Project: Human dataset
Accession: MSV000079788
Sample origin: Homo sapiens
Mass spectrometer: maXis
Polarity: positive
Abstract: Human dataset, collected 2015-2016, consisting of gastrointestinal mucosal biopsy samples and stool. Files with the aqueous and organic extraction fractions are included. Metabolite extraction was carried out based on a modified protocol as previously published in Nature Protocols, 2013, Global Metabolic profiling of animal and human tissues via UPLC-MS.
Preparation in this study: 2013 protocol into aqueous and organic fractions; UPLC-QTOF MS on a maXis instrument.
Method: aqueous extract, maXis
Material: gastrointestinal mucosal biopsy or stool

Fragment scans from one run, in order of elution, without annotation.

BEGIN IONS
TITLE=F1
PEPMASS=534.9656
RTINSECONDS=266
129.1020 100
110.0716 51
267.1278 46
201.1241 46
185.0936 43
136.0767 38
185.1633 36
275.1684 36
141.1020 36
488.2892 33
227.0994 32
160.0986 31
173.1262 31
238.1198 31
229.1142 29
187.1021 28
300.1182 26
460.2485 26
443.2271 25
326.1757 25
414.2425 25
439.2777 25
120.0794 25
166.0838 24
277.0916 24
291.1497 24
350.1933 24
280.1412 23
119.0765 23
159.0911 23
226.1514 23
228.1086 22
240.1335 22
269.1272 22
199.1089 22
158.0940 22
END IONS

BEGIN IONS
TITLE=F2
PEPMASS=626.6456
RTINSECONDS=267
624.0291 100
623.0262 78
129.1027 28
120.0826 17
541.0092 17
625.0348 13
110.0725 13
477.9941 11
201.1252 11
147.1151 10
622.0173 10
182.1270 10
543.9888 10
456.9802 9
173.0993 9
157.0954 9
462.2423 9
260.2050 9
169.1385 9
136.0745 8
413.9749 8
574.3503 8
200.1336 8
187.0997 8
288.1412 8
542.0082 8
187.0668 8
244.1320 8
487.2589 8
218.1522 8
323.1722 7
530.1873 7
323.2152 7
373.1911 7
226.1163 7
263.1082 7
END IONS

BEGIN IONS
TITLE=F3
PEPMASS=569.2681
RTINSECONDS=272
237.1220 100
110.0715 64
265.1155 34
136.0760 32
235.1177 29
192.1031 23
238.1244 20
120.0814 18
166.0596 17
174.0904 13
229.1200 13
282.1147 13
480.7181 12
207.1237 11
432.1925 11
513.2412 10
489.7163 10
285.1327 10
382.1465 9
283.1409 9
228.1333 8
397.6852 8
441.6946 8
197.1023 8
354.1901 8
400.1580 8
213.0903 8
131.0826 8
300.1487 8
481.2071 8
418.2053 8
418.6848 8
525.2384 8
369.1684 7
266.1255 7
258.1399 7
END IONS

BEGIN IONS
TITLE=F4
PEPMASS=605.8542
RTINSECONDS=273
242.1487 100
157.1312 63
356.1462 51
120.0831 48
110.0707 37
469.2311 36
329.1819 36
199.1068 29
171.1116 28
185.1279 27
209.1018 27
102.0570 27
357.1355 26
384.1877 25
582.3148 25
223.1540 25
429.2428 24
201.1241 24
104.0544 22
258.1386 22
327.2364 20
341.0694 20
372.1670 19
500.2957 19
129.1026 18
155.0921 18
305.1287 18
243.1457 18
576.7273 18
157.0587 18
227.1026 18
526.2571 18
375.6522 18
496.1982 18
422.9070 17
428.7441 17
END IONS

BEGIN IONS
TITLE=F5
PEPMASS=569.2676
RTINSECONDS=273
237.1225 100
110.0714 57
235.1175 48
136.0753 48
265.1176 24
120.0804 24
257.1360 24
183.1126 22
192.1028 21
166.0599 18
207.1207 17
228.1329 17
229.1178 16
441.1971 15
364.1737 15
489.7222 15
382.1810 14
369.1712 13
118.0905 13
446.2122 12
282.1196 12
400.1620 12
238.1225 12
174.0921 11
497.2185 11
101.0755 11
197.1066 11
193.0973 11
427.2016 11
212.1164 10
525.2393 10
170.0545 9
517.2430 9
467.7051 9
476.7176 9
432.1956 9
END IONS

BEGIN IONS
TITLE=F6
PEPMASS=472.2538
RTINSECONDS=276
472.2547 100
103.0506 30
221.1391 29
159.0945 22
120.0793 20
390.6770 18
296.0910 18
171.1039 17
469.7366 17
139.0881 17
251.1059 17
169.1422 16
205.1384 16
129.0981 16
155.0763 16
283.1304 16
201.1241 15
327.1881 15
462.7198 15
131.0856 15
195.1470 15
422.2523 15
328.6657 15
384.6856 15
315.0948 15
376.1808 15
183.1518 15
400.7444 15
198.1219 14
224.1442 14
265.1088 14
419.2365 14
231.0978 14
136.0744 14
167.1062 14
296.1424 14
END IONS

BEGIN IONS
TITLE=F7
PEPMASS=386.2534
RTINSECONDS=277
386.2525 100
122.0716 57
148.0882 28
265.1880 26
222.1474 17
150.1006 16
152.1052 13
180.1036 11
168.1031 6
123.0758 6
223.1519 5
153.1132 5
198.1079 5
266.1917 4
96.0566 4
165.1172 4
263.1071 4
228.9159 3
286.2062 3
116.9729 3
151.0859 3
272.9958 3
308.9709 3
95.0891 3
171.9518 3
153.0049 3
156.0803 3
149.0064 3
177.1048 3
310.9927 3
265.2322 3
164.9803 3
243.1348 3
151.1055 3
221.9716 3
103.0647 3
END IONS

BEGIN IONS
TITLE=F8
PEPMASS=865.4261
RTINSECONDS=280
300.1534 100
562.2450 65
229.1158 49
185.1258 47
746.3670 47
528.2629 47
334.1386 44
201.1225 43
344.1436 41
518.2574 35
633.2874 33
301.1563 32
413.2347 29
157.1325 28
675.3331 28
120.0761 27
529.2603 27
219.1102 26
263.1010 23
226.1510 23
747.3705 22
405.1788 21
449.1607 21
748.3680 21
303.1149 18
415.1794 18
376.1792 17
448.2125 17
185.0880 17
515.2740 16
238.1181 16
385.2413 16
728.3682 16
302.1005 16
615.2726 16
345.1491 16
END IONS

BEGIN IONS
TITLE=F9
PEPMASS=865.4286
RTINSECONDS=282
300.1544 100
746.3630 44
528.2617 39
675.3266 39
562.2454 37
633.2917 32
747.3712 31
344.1417 31
229.1160 30
622.0383 29
334.1301 29
413.2302 28
136.0742 27
185.1356 27
718.3904 26
385.2370 26
491.2127 23
320.1693 22
120.0804 22
415.1805 22
201.1196 21
272.1684 20
510.2528 20
213.1567 20
371.1904 20
475.2169 20
263.1046 19
731.3741 19
847.4122 18
558.2743 18
449.1602 18
340.1611 17
447.2207 17
648.3481 17
428.1949 17
529.2723 17
END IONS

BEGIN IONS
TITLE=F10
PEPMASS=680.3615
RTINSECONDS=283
622.0247 100
258.1422 38
159.0910 31
214.1180 27
272.1672 26
136.0726 23
372.1982 22
173.0899 22
186.1246 20
359.1942 20
183.1130 20
254.1484 20
120.0795 18
131.0822 17
623.0214 17
141.1020 17
343.1971 16
160.0826 16
230.1521 15
237.1257 15
187.0759 15
412.2157 15
382.1769 14
631.3510 14
129.1024 14
213.0841 14
471.2688 14
231.0951 13
441.2782 13
121.0841 13
157.1311 13
201.1218 13
242.1861 13
130.0679 13
427.1892 13
213.1238 12
END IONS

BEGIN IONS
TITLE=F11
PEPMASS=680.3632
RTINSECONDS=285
622.0289 100
244.1687 24
191.1118 19
110.0727 16
199.1081 16
186.1239 16
387.1930 16
129.1021 15
159.0936 15
233.1095 15
120.0807 14
227.1023 14
178.0516 13
157.0937 12
199.0652 12
286.1722 12
183.1509 12
465.2863 12
526.3127 12
623.0417 12
271.1443 12
213.0940 11
514.2501 11
488.4810 11
525.2958 11
591.9583 11
173.0898 11
219.1178 11
295.1480 11
430.2329 10
201.1245 10
75.9545 10
211.1016 10
473.1121 10
144.0774 10
187.1380 10
END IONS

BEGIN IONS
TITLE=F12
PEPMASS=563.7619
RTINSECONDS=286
237.1217 100
235.1181 41
136.0763 31
110.0721 28
120.0812 18
192.1001 16
382.1866 16
265.1136 15
400.1585 14
285.1336 14
238.1291 13
166.0605 12
497.2173 12
382.1472 11
207.1254 11
129.1025 9
257.1391 8
188.0679 8
498.2128 7
236.1196 7
138.0650 7
213.0825 7
212.1153 7
137.0788 6
258.1402 6
193.0961 6
535.2928 6
240.1309 5
365.1804 5
201.1223 5
174.0941 5
176.1048 5
146.0618 5
167.0628 5
219.1146 5
357.1719 5
END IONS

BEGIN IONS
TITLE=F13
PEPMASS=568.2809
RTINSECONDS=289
120.0809 100
235.1176 87
129.1024 80
110.0702 63
237.1219 59
309.1494 38
497.2201 38
136.0777 36
427.1743 35
205.1386 32
147.1103 31
217.1296 29
213.0883 28
244.1662 26
226.1181 25
446.2142 24
382.1919 24
175.0991 23
201.1222 23
194.0990 23
314.9466 21
483.7530 21
415.2317 20
431.2769 20
144.0966 19
207.1168 19
253.0801 19
540.7678 19
434.6975 19
454.2359 19
139.0811 19
429.1840 19
562.2614 19
529.2535 18
234.1352 18
279.1595 18
END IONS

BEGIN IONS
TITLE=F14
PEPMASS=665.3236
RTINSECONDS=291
622.0256 100
120.0822 36
213.0862 28
623.0258 20
129.1005 20
126.0916 19
366.1745 18
209.1088 18
132.1061 15
284.1241 15
127.0854 14
207.1097 14
602.0389 14
191.1104 14
300.1439 13
130.1050 13
260.0812 13
474.2460 13
551.2653 13
121.0807 13
465.2449 13
238.1181 12
371.1719 12
434.2177 12
611.3003 12
185.0962 11
500.2557 11
416.2851 11
538.1651 11
428.4007 11
322.1822 11
555.7723 11
259.1994 10
319.1065 10
443.7648 10
201.1225 10
END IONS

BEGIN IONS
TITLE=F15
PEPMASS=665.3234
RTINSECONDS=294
622.0271 100
120.0831 47
129.1012 36
201.1197 22
110.0740 21
181.1063 20
572.2782 19
543.7752 19
251.1164 18
255.1176 18
130.0873 17
235.1044 17
213.0887 17
511.2565 17
186.0884 15
372.2220 15
186.1266 15
348.1282 15
230.1464 15
320.1490 14
623.0316 14
159.1156 14
394.1779 13
130.0655 13
266.1632 13
152.0568 13
167.0804 13
245.0793 13
551.5998 13
600.1550 13
264.1495 12
286.1152 12
445.8844 12
467.7293 12
91.0535 12
187.1077 12
END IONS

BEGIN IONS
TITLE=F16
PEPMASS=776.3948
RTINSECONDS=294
215.1371 100
330.1675 86
217.0814 71
718.3731 53
175.1187 46
199.0737 40
502.3052 39
617.3154 34
197.1324 33
129.1028 31
554.2828 29
459.2051 28
572.2932 28
159.0931 28
423.1905 27
295.1419 24
153.0648 23
331.1601 23
312.1574 23
294.1370 22
451.2132 22
442.1965 22
540.2755 22
672.3409 22
716.6882 22
380.1526 21
441.1898 21
386.1899 20
555.2932 20
368.1965 20
453.2650 20
225.1211 20
158.0881 20
671.3635 20
244.1335 19
490.2551 19
END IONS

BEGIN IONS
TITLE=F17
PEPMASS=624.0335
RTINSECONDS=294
622.0282 100
540.0057 15
558.0152 6
477.9888 6
455.9858 4
393.9690 3
475.9911 3
624.0333 3
413.9768 2
415.9719 2
END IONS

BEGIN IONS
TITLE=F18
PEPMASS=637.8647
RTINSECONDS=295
227.1733 100
199.1789 91
326.2393 35
602.0141 34
129.1043 33
404.2148 31
284.1410 27
362.2095 22
213.1577 22
136.0757 21
344.1806 19
199.1414 18
211.1470 18
226.1158 18
127.0866 17
228.1796 17
447.1945 17
237.1306 17
256.1402 17
110.0728 16
157.1024 16
288.1302 16
326.1491 16
171.1490 16
425.7207 16
286.1391 16
181.0919 15
115.0914 15
185.1642 15
200.1786 15
269.1215 15
341.1592 14
244.1305 14
590.2917 14
261.1140 14
633.8193 14
END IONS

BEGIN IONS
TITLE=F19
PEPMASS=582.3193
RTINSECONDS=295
582.3167 100
177.1134 18
129.1027 14
159.0844 13
451.2589 13
120.0791 12
214.0967 12
558.0243 12
538.3046 12
233.0740 11
382.2578 11
463.4525 11
369.6591 11
328.2078 11
456.1933 10
463.7181 10
391.0904 10
357.2011 10
436.7497 10
187.1083 10
300.0839 10
333.2386 10
155.0872 10
210.1209 10
330.1199 10
152.0572 9
443.2662 9
133.0959 9
535.2836 9
138.0667 9
440.1251 9
465.2249 9
579.3163 9
230.1039 9
383.1299 9
404.2462 9
END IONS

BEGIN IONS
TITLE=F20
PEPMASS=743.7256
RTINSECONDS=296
659.3470 100
258.1475 42
136.0749 41
159.0763 39
186.1231 38
159.0897 36
344.1460 32
341.1816 29
412.2139 28
230.1491 28
602.3189 26
129.1021 24
173.0919 24
660.3371 24
213.1153 23
430.2265 23
244.0909 23
131.0786 22
229.1194 22
413.2254 21
201.1236 20
110.0758 20
183.1140 20
286.1714 20
400.2521 20
254.1518 20
272.1600 20
145.0980 19
171.1125 19
215.1068 19
343.2178 19
622.0221 19
141.1033 19
160.0727 18
543.3206 18
157.1341 18
END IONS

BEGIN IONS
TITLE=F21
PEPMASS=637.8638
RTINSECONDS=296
227.1743 100
199.1807 52
326.2406 50
256.1396 38
159.0907 35
120.0814 28
213.1584 28
344.1818 24
344.6825 24
129.1033 24
303.1783 24
171.1473 22
175.1149 21
199.1416 21
226.1509 21
213.0886 20
136.0767 20
602.0268 20
251.1524 18
215.1430 18
428.2499 17
347.2278 17
556.2302 17
155.0813 16
233.1247 16
404.2124 16
207.1187 16
370.1683 16
119.0491 15
286.6846 15
56.0637 15
327.2394 15
102.0593 15
285.1367 15
244.1279 15
342.2026 15
END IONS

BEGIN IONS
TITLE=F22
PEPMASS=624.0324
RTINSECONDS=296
622.0284 100
540.0043 13
558.0154 4
477.9886 4
393.9699 4
475.9916 3
455.9844 3
541.0070 3
413.9760 3
624.0343 2
415.9702 2
END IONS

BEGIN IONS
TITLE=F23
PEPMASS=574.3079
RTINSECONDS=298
159.0908 100
237.1351 59
166.0590 55
129.1015 36
209.1407 35
223.1498 31
130.0656 26
400.6917 25
186.1237 23
350.2196 23
171.1152 22
160.0954 22
110.0712 22
270.1867 21
283.1421 21
120.0805 21
203.1386 18
187.0843 18
451.2677 18
169.0981 18
323.1760 18
181.0946 18
235.1120 18
173.1279 17
330.1270 17
170.0631 17
454.2540 17
185.0665 16
226.1521 16
406.2494 16
138.1246 16
452.7144 16
129.0611 15
219.1490 15
251.1492 15
383.2274 15
END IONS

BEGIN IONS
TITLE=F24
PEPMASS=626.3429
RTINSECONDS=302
623.0297 100
624.0352 52
626.3447 29
541.0036 15
622.0202 9
129.1019 8
540.0053 5
478.9929 5
136.0768 5
311.1682 5
330.9557 5
351.9531 5
332.9418 5
446.7171 5
456.9785 5
291.0140 4
159.0927 4
166.0905 4
283.1339 4
169.1345 4
413.9844 4
120.0791 4
623.3290 4
167.0847 4
458.9823 4
479.9990 4
269.9321 4
260.1302 4
413.0001 4
209.0939 4
213.0865 4
416.9782 4
559.0089 4
125.9968 4
560.0141 4
394.9763 4
END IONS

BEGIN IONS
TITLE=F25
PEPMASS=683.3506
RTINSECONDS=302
622.0250 100
120.0820 70
136.0753 37
623.0310 31
171.1120 28
129.1035 27
288.1343 24
110.0709 21
242.1488 21
191.1152 20
203.0686 19
159.0919 19
343.1610 17
214.1194 17
227.1051 16
389.2113 16
269.1579 15
229.1127 15
251.1522 14
209.0992 13
228.1277 13
173.0981 13
197.1274 13
221.1347 13
433.1811 13
472.2318 13
359.1795 12
306.1446 12
456.2371 12
503.2651 12
624.3360 12
167.0792 12
210.1066 12
240.1329 11
676.3801 11
219.1044 11
END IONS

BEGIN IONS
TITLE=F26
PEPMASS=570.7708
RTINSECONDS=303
237.1246 100
120.0820 46
382.1892 40
235.1152 39
166.0598 39
400.1640 31
159.0890 26
110.0731 25
120.0645 24
236.1262 24
380.1983 23
251.1447 23
174.0965 21
257.1355 19
183.1519 18
238.1254 18
152.0562 17
207.1156 17
308.1704 17
280.1503 17
266.1225 16
259.1098 16
201.1253 16
497.2086 16
129.1047 15
136.0785 15
355.2093 15
226.1557 15
185.0908 15
350.2172 14
374.1909 13
480.7442 13
424.1072 13
330.1251 13
364.1759 13
206.0970 13
END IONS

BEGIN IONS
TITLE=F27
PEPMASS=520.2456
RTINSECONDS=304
237.1220 100
235.1174 73
136.0759 73
207.1224 33
257.1384 29
110.0727 28
192.1017 23
285.1337 23
120.0807 21
382.1851 21
238.1242 20
400.1603 20
265.1172 18
212.1196 16
193.0982 15
121.0852 14
283.1426 13
166.0614 12
284.1404 11
497.2141 11
137.0787 10
138.0658 10
217.1325 10
101.0705 9
174.0881 9
187.1062 9
383.1854 9
162.1018 9
176.1007 9
236.1191 8
364.1725 8
202.0851 8
148.0759 8
159.0745 7
219.1158 7
176.0708 7
END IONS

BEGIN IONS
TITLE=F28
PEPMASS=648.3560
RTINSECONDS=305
648.3600 100
201.1229 17
120.0791 14
238.1296 14
144.0738 14
143.1171 14
199.1036 14
111.0773 14
133.0814 13
171.1096 13
110.0710 13
187.0708 13
436.2196 13
237.1334 12
183.1127 11
382.2150 11
242.1509 11
465.7259 11
614.3380 11
527.2488 11
544.2860 10
203.1424 10
462.2279 10
210.9860 9
145.0965 9
329.2253 9
127.0567 9
158.0441 9
259.0233 9
542.5602 9
557.2420 9
587.9463 9
637.8917 9
590.7921 9
313.0809 8
391.1297 8
END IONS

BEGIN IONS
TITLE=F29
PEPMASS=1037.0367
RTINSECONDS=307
430.2284 100
543.3127 90
412.2187 79
907.4573 70
315.1288 68
428.2108 65
942.9803 61
942.4709 57
503.2412 55
906.9540 53
431.2355 51
258.1436 49
729.3959 45
258.1063 44
359.1914 41
185.1283 39
414.1981 39
736.3794 39
189.1220 38
813.9278 38
735.8872 37
785.4129 36
1037.0300 34
400.2172 34
313.1518 32
201.0878 29
341.1805 29
907.9683 29
260.1570 28
602.3149 27
458.1906 27
244.0907 27
254.1508 26
504.2493 26
245.0778 25
525.3006 24
END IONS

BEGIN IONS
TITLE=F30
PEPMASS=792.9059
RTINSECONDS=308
237.1343 100
186.1222 77
129.1023 58
220.1060 54
244.0959 47
159.0899 47
659.3516 46
350.2174 39
110.0726 39
189.1225 33
258.1101 31
356.1481 31
238.1346 31
214.1152 30
216.1218 29
529.2715 28
315.1337 27
251.1471 27
345.1589 26
169.1294 25
166.0585 25
130.0616 25
451.2672 24
452.7332 24
187.0692 24
750.3875 23
115.0502 23
221.1080 23
245.0760 22
223.1533 22
545.2955 21
602.3171 20
682.8619 20
741.3696 20
650.3033 20
145.0945 20
END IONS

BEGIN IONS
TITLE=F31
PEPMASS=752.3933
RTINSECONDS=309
237.1344 100
350.2174 56
451.2642 43
189.1219 42
159.0920 38
220.1082 37
244.0918 35
166.0606 30
129.1019 29
214.1194 23
110.0719 21
209.1396 20
185.1272 20
157.1344 20
351.2202 19
186.1247 18
682.3623 17
115.0511 15
187.0706 14
251.1503 14
102.0544 13
245.0786 13
315.1291 13
738.9049 13
201.0867 12
428.2134 12
380.1942 11
352.1973 11
739.3954 11
238.1363 11
173.0903 11
227.0994 10
452.2671 10
329.1459 10
164.1150 9
201.1209 9
END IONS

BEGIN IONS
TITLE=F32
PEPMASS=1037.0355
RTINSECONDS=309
315.1285 100
543.3127 86
430.2306 76
412.2189 73
341.1800 64
735.8701 62
525.2942 60
428.2141 59
942.9927 57
907.4617 55
503.2410 48
313.1594 47
185.1274 46
999.5119 44
244.0947 44
736.3889 44
942.4767 43
785.4133 43
201.0833 42
729.3959 41
1037.0320 39
359.1902 39
999.0380 39
842.4452 36
526.3089 36
730.3963 35
813.9146 32
258.1418 31
786.4240 31
414.1911 31
331.1562 31
360.1926 30
159.0741 30
157.1330 29
907.9628 29
258.1098 29
END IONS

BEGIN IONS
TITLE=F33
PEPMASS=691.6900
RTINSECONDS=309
159.0773 100
189.1252 95
157.1351 91
543.3074 61
258.1477 58
245.0739 57
201.1235 56
602.0206 56
458.1827 54
540.0060 54
237.1374 50
313.1497 49
173.0894 45
359.1946 45
166.0595 44
131.0833 44
183.1519 44
412.2245 43
130.1100 43
120.0799 42
244.0950 41
558.2642 40
211.1086 39
273.1555 38
357.2440 38
622.0336 38
183.1145 38
344.1303 38
214.1166 37
115.0523 36
129.0988 36
640.2985 36
213.1230 35
283.1339 35
329.1457 35
187.0762 35
END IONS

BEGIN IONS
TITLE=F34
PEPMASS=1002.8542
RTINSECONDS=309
237.1344 100
350.2231 50
315.1249 49
244.0940 49
916.4623 39
428.2106 37
451.2649 36
739.4012 35
738.9040 30
380.1881 28
166.0619 28
185.1295 26
201.0916 26
916.8143 25
238.1400 24
187.0715 24
647.3492 24
189.1246 23
682.3681 22
260.1572 21
832.4232 21
258.1051 20
939.8191 20
682.8734 20
802.4122 20
214.1176 19
227.1412 19
209.1353 19
910.4954 19
429.2223 19
316.1674 18
977.5205 18
369.1687 18
835.7697 18
802.7526 17
803.4366 17
END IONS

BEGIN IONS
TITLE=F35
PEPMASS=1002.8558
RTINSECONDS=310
237.1335 100
350.2170 75
451.2646 62
739.4033 47
244.0924 47
185.1268 44
220.1063 42
503.2453 41
428.2135 40
315.1278 39
1002.8683 39
738.8990 36
372.1968 35
166.0623 33
458.1818 32
238.1361 31
916.1230 29
831.9522 29
214.1171 26
682.3571 26
974.0385 25
759.7557 24
159.0898 24
115.0549 24
940.1426 24
258.1078 23
940.8088 23
940.4897 23
187.0704 23
589.7958 23
173.0931 22
939.8031 22
683.3647 21
201.0833 21
668.8802 21
538.2667 20
END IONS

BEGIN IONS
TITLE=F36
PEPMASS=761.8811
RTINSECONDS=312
237.1333 100
166.0591 68
129.1022 64
159.0959 52
352.2009 45
356.1458 44
199.1084 42
350.2154 36
451.2635 36
220.1062 29
251.1494 29
328.1476 28
213.0826 28
209.1389 28
159.0750 27
580.3031 22
238.1339 22
568.2720 22
142.1228 21
335.1754 20
187.1410 20
186.1231 20
185.1313 19
467.7509 19
482.2244 19
685.3376 19
132.0833 19
160.0936 19
680.2153 19
496.2762 19
380.1852 18
502.2545 18
215.1429 17
227.1028 17
459.1991 17
164.1194 17
END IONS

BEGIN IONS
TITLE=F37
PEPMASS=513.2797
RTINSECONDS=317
513.2774 100
511.2728 44
511.5979 36
129.1065 27
199.1035 24
237.1324 21
262.1266 20
130.0589 19
374.1686 19
205.0701 18
502.2206 17
121.0478 16
175.9941 15
386.9411 15
243.9173 15
266.1989 15
421.8680 15
227.1033 14
315.1530 14
143.1210 14
247.9716 14
319.6542 14
179.0035 14
242.0033 14
188.0947 14
367.4506 14
133.0939 13
135.0965 13
251.0793 13
177.1108 13
273.1305 13
368.6609 13
138.0362 13
213.1392 13
392.8199 13
435.9720 13
END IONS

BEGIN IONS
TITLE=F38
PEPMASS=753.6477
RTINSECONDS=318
237.1330 100
350.2167 53
451.2613 42
189.1236 38
166.0609 36
220.1066 35
209.1382 30
244.0922 29
159.0907 28
227.1058 24
186.1242 24
129.1013 21
238.1383 20
185.1262 20
110.0726 20
187.0708 20
739.4161 20
157.1313 19
214.1176 16
351.2183 15
315.1628 15
738.9050 15
258.1074 14
102.0538 13
245.0747 13
356.1521 13
173.0911 12
329.1469 12
115.0509 12
433.2545 12
742.3733 11
682.3593 11
739.9120 11
201.1214 10
298.1407 10
362.1796 10
END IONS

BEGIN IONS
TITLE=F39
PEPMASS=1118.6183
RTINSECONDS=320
531.2571 100
532.2534 56
1118.6199 45
694.3185 31
425.3088 22
972.5567 17
695.3181 15
513.2458 15
227.1728 14
284.1371 14
475.2962 14
685.4218 13
326.2401 13
385.1859 13
248.1225 12
588.3757 12
199.1785 12
622.0326 11
793.3857 11
426.3099 10
277.1482 9
489.3088 9
543.3497 9
285.1402 8
376.2206 8
390.2290 8
560.3741 8
871.5322 8
327.2447 8
233.1299 7
533.2626 7
892.2716 7
199.1402 7
696.3110 6
561.3683 6
871.4860 6
END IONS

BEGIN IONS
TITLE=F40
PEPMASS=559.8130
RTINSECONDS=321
227.1761 100
256.1426 82
199.1782 78
248.1231 74
130.0492 53
326.2418 49
228.1716 46
213.1563 45
147.0758 45
284.1344 40
159.0935 38
531.2456 37
170.0439 33
263.1417 27
196.0860 26
130.0654 24
261.1204 23
191.1505 22
200.1848 22
233.1282 22
136.0753 21
369.1734 21
500.1605 21
396.2038 19
324.2292 19
386.1985 18
211.1434 18
390.2411 18
384.1917 18
276.1320 17
540.6101 17
160.0598 17
532.2815 16
169.1320 16
203.0999 16
550.3048 16
END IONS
